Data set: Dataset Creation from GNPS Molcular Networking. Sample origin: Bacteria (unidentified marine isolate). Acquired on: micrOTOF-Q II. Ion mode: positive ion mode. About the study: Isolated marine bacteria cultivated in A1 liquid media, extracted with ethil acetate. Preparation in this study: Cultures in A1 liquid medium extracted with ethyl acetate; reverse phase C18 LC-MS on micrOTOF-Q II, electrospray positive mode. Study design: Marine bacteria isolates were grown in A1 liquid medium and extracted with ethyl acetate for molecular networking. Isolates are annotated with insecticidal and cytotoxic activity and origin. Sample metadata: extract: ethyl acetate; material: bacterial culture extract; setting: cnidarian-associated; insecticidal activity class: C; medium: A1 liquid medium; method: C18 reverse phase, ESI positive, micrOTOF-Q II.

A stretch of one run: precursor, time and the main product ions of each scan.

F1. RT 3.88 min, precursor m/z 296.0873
| m/e | Int. |
| :-: | :-: |
| 107.0504 | 100.0 |
| 103.0494 | 95.3 |
| 278.0703 | 90.7 |
| 294.1081 | 84.9 |
| 125.0691 | 79.1 |
| 120.0381 | 70.9 |
| 124.0688 | 62.8 |
| 277.1566 | 61.6 |
| 117.0496 | 60.4 |
| 279.0608 | 60.4 |
| 101.0725 | 56.9 |
| 100.0749 | 55.8 |
| 111.0502 | 54.6 |
| 264.0724 | 54.6 |

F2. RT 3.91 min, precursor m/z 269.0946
| m/e | Int. |
| :-: | :-: |
| 100.0722 | 100.0 |
| 106.0645 | 32.7 |
| 102.0355 | 25.3 |
| 104.0600 | 24.6 |
| 108.0354 | 18.3 |
| 137.0389 | 14.8 |
| 267.1308 | 13.0 |
| 120.9520 | 12.3 |
| 89.9795 | 11.3 |
| 182.8578 | 10.9 |
| 103.0452 | 9.2 |
| 97.0023 | 8.8 |
| 102.1036 | 6.0 |
| 98.8988 | 4.9 |

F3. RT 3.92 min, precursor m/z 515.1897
| m/e | Int. |
| :-: | :-: |
| 269.0942 | 100.0 |
| 267.0755 | 42.0 |
| 270.0909 | 18.4 |
| 271.0808 | 11.2 |
| 268.0748 | 10.6 |
| 274.1009 | 6.7 |
| 302.0827 | 5.1 |
| 294.1375 | 4.6 |
| 395.0824 | 4.6 |
| 319.0276 | 4.4 |
| 486.9939 | 4.1 |
| 268.9604 | 4.0 |
| 314.0808 | 3.9 |
| 272.0592 | 3.8 |

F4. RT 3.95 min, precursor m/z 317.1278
| m/e | Int. |
| :-: | :-: |
| 130.0679 | 100.0 |
| 158.0628 | 65.1 |
| 117.0506 | 45.2 |
| 144.0398 | 42.8 |
| 111.0338 | 41.3 |
| 131.0586 | 40.5 |
| 95.0886 | 38.9 |
| 100.0746 | 38.9 |
| 111.1011 | 35.7 |
| 104.0448 | 34.1 |
| 105.0630 | 32.5 |
| 112.0285 | 31.7 |
| 102.0362 | 30.2 |
| 121.0869 | 27.8 |

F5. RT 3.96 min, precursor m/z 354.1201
| m/e | Int. |
| :-: | :-: |
| 354.1234 | 100.0 |
| 352.1352 | 67.8 |
| 100.0688 | 57.7 |
| 107.0551 | 51.0 |
| 294.1342 | 40.9 |
| 204.0771 | 40.3 |
| 99.0528 | 36.9 |
| 271.0670 | 32.9 |
| 334.1319 | 32.9 |
| 337.3503 | 32.9 |
| 263.1631 | 31.5 |
| 106.0699 | 28.2 |
| 255.9746 | 26.9 |
| 296.0886 | 26.2 |

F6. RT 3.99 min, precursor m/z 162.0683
| m/e | Int. |
| :-: | :-: |
| 120.0591 | 100.0 |
| 93.0408 | 29.5 |
| 144.0547 | 26.0 |
| 117.0570 | 23.5 |
| 118.0323 | 14.6 |
| 125.0379 | 12.8 |
| 136.0810 | 12.5 |
| 91.0517 | 10.7 |
| 121.0558 | 6.8 |
| 105.0638 | 5.7 |

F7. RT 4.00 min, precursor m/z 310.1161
| m/e | Int. |
| :-: | :-: |
| 100.0718 | 100.0 |
| 150.0737 | 99.4 |
| 136.0649 | 78.2 |
| 293.1543 | 75.9 |
| 123.0736 | 56.3 |
| 120.0367 | 54.0 |
| 122.0753 | 52.9 |
| 294.1211 | 48.3 |
| 107.0430 | 47.7 |
| 292.0894 | 33.9 |
| 133.0596 | 30.5 |
| 310.1140 | 29.9 |
| 119.0461 | 27.6 |
| 137.0653 | 26.4 |

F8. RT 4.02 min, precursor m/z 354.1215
| m/e | Int. |
| :-: | :-: |
| 306.0905 | 100.0 |
| 335.1177 | 89.1 |
| 126.9834 | 85.9 |
| 97.0328 | 84.4 |
| 269.0018 | 71.8 |
| 280.1406 | 68.7 |
| 289.0839 | 67.2 |
| 307.0601 | 67.2 |
| 100.0757 | 65.6 |
| 152.0486 | 65.6 |
| 109.0868 | 62.5 |
| 302.0219 | 59.4 |
| 98.0641 | 54.7 |
| 313.0815 | 51.6 |

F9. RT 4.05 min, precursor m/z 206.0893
| m/e | Int. |
| :-: | :-: |
| 122.0248 | 100.0 |
| 109.0529 | 55.9 |
| 104.0461 | 45.1 |
| 130.0634 | 39.6 |
| 94.0319 | 30.8 |
| 117.0525 | 30.5 |
| 110.0498 | 27.0 |
| 115.0589 | 25.7 |
| 123.0822 | 25.3 |
| 118.0614 | 21.8 |
| 112.0299 | 15.6 |
| 116.0553 | 15.6 |
| 120.0570 | 15.6 |
| 157.0709 | 15.6 |

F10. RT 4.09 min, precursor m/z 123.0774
| m/e | Int. |
| :-: | :-: |
| 97.0701 | 100.0 |
| 96.0627 | 22.0 |

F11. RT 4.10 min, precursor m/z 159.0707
| m/e | Int. |
| :-: | :-: |
| 130.0694 | 100.0 |
| 103.0522 | 46.0 |
| 100.0347 | 42.8 |
| 129.0406 | 34.8 |
| 93.0372 | 21.6 |
| 112.0360 | 19.6 |
| 134.0549 | 18.8 |
| 144.0485 | 18.8 |
| 106.8786 | 8.8 |
| 56.9926 | 8.4 |
| 111.9390 | 7.6 |
| 102.1047 | 2.0 |

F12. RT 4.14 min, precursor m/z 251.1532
| m/e | Int. |
| :-: | :-: |
| 110.0710 | 100.0 |
| 93.0416 | 16.9 |
| 107.0451 | 9.6 |
| 95.0520 | 9.5 |
| 137.0644 | 6.7 |
| 120.0558 | 5.7 |
| 100.0754 | 4.1 |
| 104.0420 | 4.0 |
| 123.0530 | 3.9 |
| 99.0862 | 3.7 |
| 166.0598 | 3.3 |
| 91.0638 | 3.1 |
| 109.0766 | 3.1 |
| 121.0357 | 3.1 |

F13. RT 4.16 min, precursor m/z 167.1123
| m/e | Int. |
| :-: | :-: |
| 121.0711 | 100.0 |
| 107.0682 | 85.0 |
| 109.0781 | 58.3 |
| 106.0429 | 45.8 |
| 96.0564 | 42.5 |
| 138.0762 | 42.5 |
| 124.0642 | 39.2 |
| 95.0557 | 38.3 |
| 131.9707 | 33.3 |
| 133.1110 | 33.3 |
| 123.0348 | 32.5 |
| 97.0681 | 31.7 |
| 110.0889 | 31.7 |
| 96.9974 | 30.8 |

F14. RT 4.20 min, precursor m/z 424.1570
| m/e | Int. |
| :-: | :-: |
| 111.0792 | 100.0 |
| 360.1656 | 83.3 |
| 361.1735 | 51.9 |
| 274.1294 | 44.9 |
| 314.1675 | 35.3 |
| 120.0517 | 34.0 |
| 125.0630 | 33.3 |
| 390.0616 | 33.3 |
| 97.0207 | 29.5 |
| 276.1241 | 28.8 |
| 310.0433 | 28.2 |
| 305.1280 | 26.9 |
| 380.0912 | 25.6 |
| 320.1078 | 25.0 |

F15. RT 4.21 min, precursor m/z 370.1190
| m/e | Int. |
| :-: | :-: |
| 287.1378 | 100.0 |
| 350.1659 | 100.0 |
| 304.0840 | 98.0 |
| 105.0385 | 96.0 |
| 136.0557 | 96.0 |
| 144.0441 | 96.0 |
| 275.0262 | 92.0 |
| 283.0417 | 84.0 |
| 353.1219 | 82.0 |
| 368.1721 | 82.0 |
| 301.1014 | 78.0 |
| 321.1096 | 76.0 |
| 107.0441 | 70.0 |
| 334.0743 | 70.0 |

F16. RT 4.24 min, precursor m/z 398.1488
| m/e | Int. |
| :-: | :-: |
| 398.1455 | 100.0 |
| 136.0692 | 6.0 |
| 379.1699 | 5.9 |
| 310.0895 | 5.4 |
| 337.1179 | 5.4 |
| 135.0866 | 4.9 |
| 107.0913 | 4.7 |
| 110.1088 | 4.4 |
| 283.0700 | 4.4 |
| 355.1402 | 4.4 |
| 218.1002 | 4.1 |
| 236.1048 | 3.8 |
| 280.9921 | 3.7 |
| 396.0820 | 3.7 |

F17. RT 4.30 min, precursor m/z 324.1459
| m/e | Int. |
| :-: | :-: |
| 324.1422 | 100.0 |
| 130.0633 | 26.3 |
| 138.0919 | 15.5 |
| 306.1283 | 15.2 |
| 96.0745 | 13.1 |
| 95.0544 | 12.4 |
| 110.0751 | 11.4 |
| 111.0957 | 7.6 |
| 109.0629 | 7.5 |
| 305.1312 | 6.6 |
| 289.0464 | 6.4 |
| 97.9929 | 6.3 |
| 251.0768 | 6.3 |
| 322.1642 | 6.3 |

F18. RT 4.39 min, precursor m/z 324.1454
| m/e | Int. |
| :-: | :-: |
| 324.1425 | 100.0 |
| 130.0621 | 26.3 |
| 138.0872 | 12.6 |
| 110.0715 | 10.5 |
| 122.0709 | 6.9 |
| 95.0561 | 5.3 |
| 306.1397 | 4.6 |
| 307.1098 | 4.1 |
| 128.0440 | 3.9 |
| 115.0520 | 3.6 |
| 281.0186 | 3.3 |
| 139.1145 | 2.9 |
| 110.9825 | 2.7 |
| 104.0654 | 2.5 |

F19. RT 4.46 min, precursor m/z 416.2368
| m/e | Int. |
| :-: | :-: |
| 416.2362 | 100.0 |
| 96.0621 | 29.2 |
| 252.1033 | 27.1 |
| 299.2444 | 23.2 |
| 134.0473 | 22.3 |
| 154.0897 | 21.0 |
| 398.2205 | 20.2 |
| 174.0994 | 19.7 |
| 399.1824 | 19.7 |
| 105.0766 | 19.3 |
| 347.1004 | 18.9 |
| 350.0334 | 18.9 |
| 123.0665 | 18.5 |
| 395.1600 | 18.5 |

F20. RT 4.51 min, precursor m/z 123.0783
| m/e | Int. |
| :-: | :-: |
| 117.3439 | 100.0 |

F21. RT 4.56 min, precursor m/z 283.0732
| m/e | Int. |
| :-: | :-: |
| 110.0725 | 100.0 |
| 103.0540 | 60.1 |
| 120.0779 | 53.4 |
| 123.0774 | 37.1 |
| 93.0380 | 32.9 |
| 257.1433 | 28.3 |
| 268.1105 | 25.9 |
| 130.0674 | 15.9 |
| 118.0614 | 14.9 |
| 122.0689 | 11.0 |
| 266.1234 | 8.9 |
| 111.0642 | 8.0 |
| 158.0571 | 8.0 |
| 267.1155 | 8.0 |

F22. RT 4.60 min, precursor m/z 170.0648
| m/e | Int. |
| :-: | :-: |
| 108.0592 | 100.0 |
| 100.0697 | 52.7 |
| 110.0570 | 50.5 |
| 101.0849 | 46.2 |
| 138.0977 | 44.1 |
| 92.0456 | 43.0 |
| 121.0794 | 34.4 |
| 107.0566 | 28.0 |
| 107.1243 | 14.0 |
| 109.0689 | 9.7 |

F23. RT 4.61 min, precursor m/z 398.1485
| m/e | Int. |
| :-: | :-: |
| 398.1479 | 100.0 |
| 136.0628 | 21.0 |
| 298.0936 | 14.3 |
| 236.1076 | 5.6 |
| 108.0838 | 5.2 |
| 148.0685 | 4.8 |
| 302.9989 | 4.3 |
| 137.0544 | 3.7 |
| 93.0442 | 3.4 |
| 317.1537 | 3.1 |
| 338.1220 | 3.0 |
| 340.0835 | 2.8 |
| 225.0894 | 2.8 |
| 334.1643 | 2.8 |

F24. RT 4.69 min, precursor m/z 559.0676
| m/e | Int. |
| :-: | :-: |
| 298.0967 | 100.0 |
| 299.0938 | 33.0 |
| 136.0627 | 25.2 |
| 499.0530 | 10.7 |
| 412.0352 | 10.4 |
| 497.0595 | 9.3 |
| 370.0187 | 8.1 |
| 296.1294 | 6.1 |
| 293.0139 | 4.7 |
| 333.1184 | 4.6 |
| 271.0449 | 4.3 |
| 324.1508 | 4.3 |
| 413.0407 | 4.1 |
| 119.0432 | 4.0 |

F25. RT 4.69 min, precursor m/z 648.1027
| m/e | Int. |
| :-: | :-: |
| 487.0722 | 100.0 |
| 298.0921 | 84.6 |
| 400.0114 | 34.7 |
| 325.1465 | 28.3 |
| 324.1514 | 27.3 |
| 648.1063 | 25.4 |
| 325.0309 | 22.9 |
| 370.0192 | 17.3 |
| 514.0629 | 16.2 |
| 290.0311 | 15.6 |
| 316.0270 | 14.6 |
| 303.0351 | 14.4 |
| 528.0824 | 13.6 |
| 299.0894 | 13.0 |

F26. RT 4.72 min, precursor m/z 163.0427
| m/e | Int. |
| :-: | :-: |
| 105.0772 | 100.0 |
| 120.0481 | 66.0 |
| 134.1013 | 58.5 |
| 144.0504 | 55.3 |
| 104.0583 | 52.1 |
| 116.0428 | 51.1 |
| 102.0882 | 46.8 |
| 109.0665 | 42.6 |
| 106.0573 | 41.5 |
| 56.9785 | 39.4 |
| 122.0585 | 39.4 |
| 132.1042 | 39.4 |
| 118.0674 | 31.9 |

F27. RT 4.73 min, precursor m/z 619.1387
| m/e | Int. |
| :-: | :-: |
| 320.0804 | 100.0 |
| 298.0966 | 84.4 |
| 321.0764 | 30.9 |
| 322.0739 | 20.6 |
| 299.1035 | 13.4 |
| 136.0514 | 10.8 |
| 378.0730 | 9.5 |
| 305.0836 | 9.0 |
| 619.1377 | 8.6 |
| 304.1111 | 5.3 |
| 344.9504 | 5.3 |
| 424.0804 | 5.3 |
| 380.0547 | 5.1 |
| 346.0050 | 5.0 |

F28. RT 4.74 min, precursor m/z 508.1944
| m/e | Int. |
| :-: | :-: |
| 298.0960 | 100.0 |
| 136.0607 | 59.7 |
| 299.0989 | 30.3 |
| 300.0949 | 15.8 |
| 137.0620 | 10.6 |

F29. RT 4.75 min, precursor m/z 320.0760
| m/e | Int. |
| :-: | :-: |
| 318.1721 | 100.0 |
| 302.1496 | 46.2 |
| 136.0518 | 44.1 |
| 301.1937 | 44.1 |
| 274.1228 | 41.9 |
| 301.1226 | 41.9 |
| 166.1241 | 38.7 |
| 131.0623 | 37.6 |
| 142.0699 | 36.6 |
| 283.1090 | 36.6 |
| 258.1302 | 35.5 |
| 293.1811 | 35.5 |
| 144.0745 | 29.0 |
| 280.8701 | 23.6 |

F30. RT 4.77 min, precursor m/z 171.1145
| m/e | Int. |
| :-: | :-: |
| 98.0928 | 100.0 |
| 110.0553 | 41.8 |
| 130.0480 | 21.4 |
| 113.0548 | 20.9 |
| 99.0870 | 19.9 |
| 100.0762 | 19.4 |
| 101.0715 | 19.4 |
| 112.0324 | 19.4 |
| 108.0775 | 16.4 |
| 103.0343 | 10.4 |

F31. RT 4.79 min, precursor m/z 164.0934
| m/e | Int. |
| :-: | :-: |
| 106.0658 | 100.0 |
| 105.0720 | 32.4 |
| 94.0630 | 26.9 |
| 117.0146 | 26.9 |
| 101.0623 | 13.0 |
| 107.8769 | 10.2 |
| 108.0593 | 9.3 |

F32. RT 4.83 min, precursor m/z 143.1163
| m/e | Int. |
| :-: | :-: |
| 113.0292 | 100.0 |
| 112.0183 | 68.8 |
| 126.0356 | 43.1 |
| 127.0365 | 30.6 |
| 100.0306 | 25.7 |
| 102.0396 | 17.4 |
| 115.0192 | 8.3 |

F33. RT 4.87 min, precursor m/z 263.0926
| m/e | Int. |
| :-: | :-: |
| 123.0777 | 100.0 |
| 263.0961 | 62.5 |
| 261.1345 | 32.2 |
| 122.0659 | 22.1 |
| 110.0545 | 21.8 |
| 108.0512 | 15.6 |
| 95.0554 | 15.3 |
| 247.0807 | 15.3 |
| 91.0500 | 15.0 |
| 115.0439 | 14.2 |
| 96.0592 | 13.9 |
| 97.0252 | 13.3 |
| 148.0490 | 13.0 |
| 145.0574 | 12.7 |

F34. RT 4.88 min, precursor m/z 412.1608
| m/e | Int. |
| :-: | :-: |
| 250.1124 | 100.0 |
| 98.0926 | 85.9 |
| 118.0671 | 80.8 |
| 188.0739 | 59.6 |
| 108.0463 | 51.5 |
| 158.0569 | 51.5 |
| 278.0637 | 51.5 |
| 130.0568 | 49.5 |
| 379.0827 | 49.5 |
| 389.0668 | 49.5 |
| 97.0543 | 48.5 |
| 168.0771 | 48.5 |
| 396.1059 | 44.4 |
| 111.0204 | 43.4 |

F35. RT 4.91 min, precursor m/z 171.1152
| m/e | Int. |
| :-: | :-: |
| 98.0937 | 100.0 |
| 131.0537 | 24.2 |
| 104.0438 | 14.5 |
| 126.0901 | 13.7 |
| 125.0872 | 11.6 |
| 99.0782 | 11.3 |
| 100.0698 | 10.8 |
| 105.0523 | 10.8 |
| 113.0370 | 10.5 |
| 96.9955 | 10.2 |
| 111.0646 | 10.2 |
| 112.0266 | 9.7 |
| 107.0734 | 8.9 |
| 99.0189 | 8.6 |

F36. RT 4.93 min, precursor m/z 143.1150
| m/e | Int. |
| :-: | :-: |
| 112.0209 | 100.0 |
| 113.0303 | 52.4 |
| 115.0483 | 39.7 |
| 126.0373 | 27.7 |
| 94.9861 | 18.0 |
| 99.0117 | 15.4 |
| 103.0221 | 13.5 |
| 55.9285 | 10.1 |
| 114.1290 | 8.6 |
| 128.0148 | 7.1 |
| 118.0012 | 4.9 |

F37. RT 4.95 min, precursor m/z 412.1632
| m/e | Int. |
| :-: | :-: |
| 412.1630 | 100.0 |
| 288.1056 | 23.5 |
| 269.0634 | 8.1 |
| 130.0601 | 7.8 |
| 136.1149 | 7.4 |
| 384.1443 | 7.4 |
| 354.1398 | 7.3 |
| 397.0220 | 7.3 |
| 346.1483 | 7.0 |
| 286.1070 | 6.3 |
| 283.2435 | 6.2 |
| 102.9389 | 6.0 |
| 135.0920 | 5.9 |
| 299.1514 | 5.8 |

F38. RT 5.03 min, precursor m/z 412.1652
| m/e | Int. |
| :-: | :-: |
| 412.1652 | 100.0 |
| 288.1173 | 42.8 |
| 130.0614 | 30.1 |
| 250.1314 | 21.2 |
| 384.0507 | 19.6 |
| 107.0457 | 14.1 |
| 410.1678 | 12.1 |
| 271.1020 | 11.8 |
| 249.0943 | 9.5 |
| 309.0052 | 9.1 |
| 260.0982 | 8.6 |
| 116.0616 | 8.0 |
| 107.9901 | 7.8 |
| 383.1793 | 7.8 |

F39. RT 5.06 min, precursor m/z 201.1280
| m/e | Int. |
| :-: | :-: |
| 102.0872 | 100.0 |
| 130.0600 | 92.1 |
| 129.0937 | 62.4 |
| 113.0400 | 44.9 |
| 103.0507 | 41.6 |
| 96.0385 | 39.9 |
| 114.0466 | 39.9 |
| 105.0605 | 39.3 |
| 115.0907 | 35.4 |
| 107.0474 | 33.2 |
| 117.0511 | 32.0 |
| 143.0554 | 24.7 |
| 90.0367 | 24.2 |
| 95.0442 | 22.5 |

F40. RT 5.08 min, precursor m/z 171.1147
| m/e | Int. |
| :-: | :-: |
| 98.0935 | 100.0 |
| 114.0870 | 72.3 |
| 97.0608 | 71.0 |
| 126.0872 | 34.9 |
| 102.0510 | 28.3 |
| 107.0558 | 21.7 |
| 96.0717 | 19.5 |
| 113.0615 | 18.6 |
| 94.0476 | 16.7 |
| 108.0819 | 15.4 |
| 169.1006 | 13.5 |
| 122.0842 | 12.6 |
| 99.0242 | 11.0 |
| 100.0143 | 9.4 |

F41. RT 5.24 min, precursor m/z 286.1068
| m/e | Int. |
| :-: | :-: |
| 130.0648 | 100.0 |
| 158.0587 | 31.6 |
| 131.0664 | 20.8 |
| 103.0520 | 13.8 |
| 267.0916 | 8.1 |
| 107.0473 | 6.0 |
| 284.1044 | 4.8 |
| 121.0629 | 3.8 |
| 270.1063 | 3.7 |
| 110.0712 | 3.4 |
| 128.0468 | 2.6 |
| 266.0789 | 2.5 |
| 112.0337 | 2.5 |
| 160.0820 | 2.3 |

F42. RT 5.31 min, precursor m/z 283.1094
| m/e | Int. |
| :-: | :-: |
| 130.0678 | 100.0 |
| 283.1107 | 91.9 |
| 103.0518 | 48.8 |
| 267.0831 | 44.5 |
| 121.0619 | 31.8 |
| 158.0623 | 31.3 |
| 265.1234 | 25.6 |
| 129.0525 | 17.2 |
| 107.0623 | 14.6 |
| 142.0656 | 13.2 |
| 269.0803 | 12.9 |
| 115.0651 | 12.1 |
| 281.0742 | 12.1 |
| 281.1500 | 11.6 |

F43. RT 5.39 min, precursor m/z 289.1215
| m/e | Int. |
| :-: | :-: |
| 287.1486 | 100.0 |
| 289.1214 | 91.8 |
| 271.1035 | 20.4 |
| 123.0765 | 11.1 |
| 115.0532 | 8.3 |
| 272.1087 | 6.5 |
| 105.0356 | 4.9 |
| 182.0915 | 4.6 |
| 273.1465 | 4.2 |
| 103.0459 | 4.0 |
| 99.0244 | 3.5 |
| 132.0407 | 3.3 |
| 136.0733 | 3.3 |
| 102.0586 | 3.2 |

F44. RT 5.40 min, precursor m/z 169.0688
| m/e | Int. |
| :-: | :-: |
| 98.0913 | 100.0 |
| 114.0907 | 87.6 |
| 96.0751 | 43.7 |
| 126.0884 | 36.3 |
| 115.0448 | 21.5 |
| 108.0749 | 20.2 |
| 98.0185 | 17.6 |
| 109.0739 | 17.2 |
| 97.0680 | 12.6 |
| 128.0491 | 12.6 |
| 123.0723 | 12.0 |
| 99.0560 | 11.3 |
| 143.1026 | 10.9 |
| 117.0475 | 10.7 |

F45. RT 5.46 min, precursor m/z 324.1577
| m/e | Int. |
| :-: | :-: |
| 324.1542 | 100.0 |
| 306.1354 | 20.7 |
| 146.0573 | 13.0 |
| 307.1461 | 11.2 |
| 130.0678 | 6.3 |
| 322.1710 | 5.2 |
| 172.0779 | 5.0 |
| 145.0800 | 4.8 |
| 107.0491 | 4.6 |
| 262.1342 | 4.4 |
| 304.1353 | 4.4 |
| 263.9907 | 4.3 |
| 308.1223 | 3.9 |
| 280.1007 | 3.8 |

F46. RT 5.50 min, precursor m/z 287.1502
| m/e | Int. |
| :-: | :-: |
| 287.1488 | 100.0 |
| 271.1098 | 7.2 |
| 103.0513 | 4.5 |
| 122.0730 | 4.0 |
| 270.0951 | 2.9 |
| 99.0389 | 2.5 |
| 269.1075 | 2.5 |
| 130.0661 | 2.2 |
| 123.0823 | 2.1 |
| 267.1010 | 2.1 |
| 139.0891 | 2.0 |
| 115.0556 | 1.8 |
| 272.1000 | 1.8 |
| 116.0606 | 1.7 |

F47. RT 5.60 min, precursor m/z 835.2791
| m/e | Int. |
| :-: | :-: |
| 576.1599 | 100.0 |
| 577.1516 | 72.3 |
| 575.1541 | 61.3 |
| 578.1446 | 47.9 |
| 334.0588 | 30.7 |
| 357.0732 | 29.5 |
| 333.0604 | 24.1 |
| 349.0250 | 23.8 |
| 351.0107 | 23.5 |
| 353.0427 | 21.1 |
| 358.0635 | 20.2 |
| 335.0525 | 18.2 |
| 616.1909 | 18.2 |
| 356.0844 | 16.4 |

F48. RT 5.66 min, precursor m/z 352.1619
| m/e | Int. |
| :-: | :-: |
| 136.0604 | 100.0 |
| 318.0868 | 10.2 |
| 160.0652 | 8.3 |
| 111.0411 | 8.1 |
| 221.1130 | 8.0 |
| 333.1013 | 7.8 |
| 220.1306 | 7.3 |
| 350.1041 | 6.9 |
| 293.2791 | 6.6 |
| 119.0321 | 6.3 |
| 308.1688 | 6.3 |
| 289.0420 | 6.2 |
| 294.1163 | 5.7 |
| 350.2472 | 5.6 |

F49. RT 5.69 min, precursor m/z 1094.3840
| m/e | Int. |
| :-: | :-: |
| 575.1536 | 100.0 |
| 576.1587 | 31.4 |
| 852.2748 | 19.1 |
| 835.2630 | 18.6 |
| 333.0543 | 12.0 |
| 834.2621 | 10.0 |
| 574.1532 | 7.4 |
| 315.0389 | 6.8 |
| 853.2717 | 5.9 |
| 577.1724 | 5.3 |
| 836.2681 | 5.2 |
| 616.1759 | 4.5 |
| 837.2623 | 4.5 |
| 356.0699 | 3.7 |

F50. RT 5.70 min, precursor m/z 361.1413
| m/e | Int. |
| :-: | :-: |
| 361.1410 | 100.0 |
| 333.0537 | 85.4 |
| 334.0532 | 33.0 |
| 107.0552 | 31.5 |
| 339.1209 | 27.9 |
| 261.1313 | 27.3 |
| 130.1621 | 26.4 |
| 356.0760 | 20.0 |
| 359.1552 | 17.0 |
| 315.0103 | 16.4 |
| 129.9764 | 15.5 |
| 113.1009 | 15.1 |
| 276.0217 | 14.2 |
| 143.0660 | 13.9 |

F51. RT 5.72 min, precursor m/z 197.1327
| m/e | Int. |
| :-: | :-: |
| 100.0722 | 100.0 |
| 124.1091 | 49.5 |
| 98.0551 | 19.6 |
| 107.0460 | 18.5 |
| 141.1417 | 17.5 |
| 125.0673 | 15.0 |
| 108.0703 | 10.2 |
| 109.0868 | 9.7 |
| 169.1266 | 9.6 |
| 112.1075 | 8.1 |
| 154.0714 | 7.6 |
| 137.0657 | 6.8 |
| 97.0327 | 6.3 |
| 113.0446 | 6.1 |

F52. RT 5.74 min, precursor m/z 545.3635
| m/e | Int. |
| :-: | :-: |
| 283.1030 | 100.0 |
| 545.3626 | 24.6 |
| 284.1080 | 15.1 |
| 324.1314 | 5.1 |
| 385.2506 | 4.5 |
| 286.0963 | 3.4 |
| 285.1104 | 2.2 |
| 100.0382 | 2.1 |
| 366.1223 | 2.1 |
| 454.1487 | 2.0 |

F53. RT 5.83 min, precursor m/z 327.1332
| m/e | Int. |
| :-: | :-: |
| 327.1351 | 100.0 |
| 107.0466 | 13.6 |
| 325.1314 | 12.0 |
| 310.1152 | 12.0 |
| 291.0923 | 8.6 |
| 309.1241 | 5.1 |
| 104.0476 | 5.1 |
| 130.0616 | 4.5 |
| 308.1067 | 4.5 |
| 122.0631 | 4.4 |
| 146.0717 | 4.1 |
| 108.0550 | 3.9 |
| 119.0502 | 3.9 |
| 130.1556 | 3.7 |

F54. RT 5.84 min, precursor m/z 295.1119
| m/e | Int. |
| :-: | :-: |
| 103.0525 | 100.0 |
| 91.0510 | 76.0 |
| 120.0748 | 44.6 |
| 130.0623 | 35.0 |
| 231.1100 | 32.0 |
| 117.0513 | 17.8 |
| 112.0291 | 12.8 |
| 128.0509 | 12.7 |
| 131.0524 | 12.0 |
| 279.1100 | 11.2 |
| 104.0586 | 8.5 |
| 107.0409 | 8.1 |
| 121.0744 | 8.1 |
| 146.0623 | 8.0 |

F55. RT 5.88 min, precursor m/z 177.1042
| m/e | Int. |
| :-: | :-: |
| 130.0636 | 100.0 |
| 103.0521 | 51.2 |
| 105.0681 | 23.4 |
| 129.0353 | 23.4 |
| 102.0406 | 20.5 |
| 107.0552 | 18.0 |
| 120.0500 | 16.4 |
| 109.9989 | 15.2 |
| 149.0558 | 14.8 |
| 109.0423 | 14.3 |
| 118.0667 | 14.3 |
| 104.0618 | 10.7 |
| 135.0073 | 9.0 |
| 130.9851 | 5.3 |

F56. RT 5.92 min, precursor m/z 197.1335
| m/e | Int. |
| :-: | :-: |
| 98.0559 | 100.0 |
| 124.1104 | 66.7 |
| 100.0728 | 27.1 |
| 141.1385 | 18.6 |
| 154.0751 | 16.4 |
| 169.1342 | 10.7 |
| 125.1102 | 8.0 |
| 109.0857 | 8.0 |
| 97.0609 | 6.0 |
| 153.0652 | 5.6 |
| 113.0632 | 4.7 |
| 108.0744 | 4.5 |
| 101.0755 | 4.4 |
| 137.0666 | 3.9 |

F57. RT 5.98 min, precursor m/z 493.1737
| m/e | Int. |
| :-: | :-: |
| 315.0573 | 100.0 |
| 465.1784 | 75.0 |
| 297.0637 | 28.6 |
| 338.0743 | 18.3 |
| 284.1052 | 17.6 |
| 447.1673 | 13.9 |
| 488.1913 | 13.2 |
| 295.1025 | 12.2 |
| 298.0468 | 11.9 |
| 466.1823 | 11.3 |
| 269.0547 | 9.0 |
| 294.0916 | 8.8 |
| 103.0570 | 8.4 |
| 474.1349 | 8.3 |

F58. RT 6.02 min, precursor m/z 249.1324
| m/e | Int. |
| :-: | :-: |
| 91.0502 | 100.0 |
| 103.0527 | 72.4 |
| 120.0788 | 71.1 |
| 128.0504 | 11.4 |
| 104.0537 | 11.3 |
| 113.0318 | 8.1 |
| 101.0678 | 7.9 |
| 118.0599 | 7.3 |
| 94.0661 | 5.4 |
| 114.0354 | 5.4 |
| 92.0526 | 5.3 |
| 115.0521 | 5.0 |
| 97.0752 | 4.8 |
| 122.0597 | 4.8 |

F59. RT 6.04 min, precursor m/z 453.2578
| m/e | Int. |
| :-: | :-: |
| 294.0855 | 100.0 |
| 113.0673 | 69.8 |
| 114.0830 | 28.4 |
| 292.1399 | 21.1 |
| 96.0412 | 20.1 |
| 435.2303 | 18.9 |
| 91.0491 | 16.1 |
| 320.1538 | 15.8 |
| 451.1806 | 15.2 |
| 417.2106 | 14.3 |
| 261.1161 | 14.0 |
| 361.2050 | 13.1 |
| 128.0449 | 12.3 |
| 437.1465 | 11.6 |

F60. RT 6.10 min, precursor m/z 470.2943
| m/e | Int. |
| :-: | :-: |
| 130.0627 | 100.0 |
| 274.1147 | 63.9 |
| 275.1269 | 21.3 |
| 468.1752 | 17.3 |
| 131.0644 | 15.2 |
| 314.0983 | 13.6 |
| 271.1042 | 12.2 |
| 115.0556 | 9.7 |
| 409.1458 | 9.1 |
| 292.1027 | 8.5 |
| 108.0417 | 8.2 |
| 358.1918 | 7.9 |
| 137.1137 | 6.6 |
| 300.1307 | 6.6 |
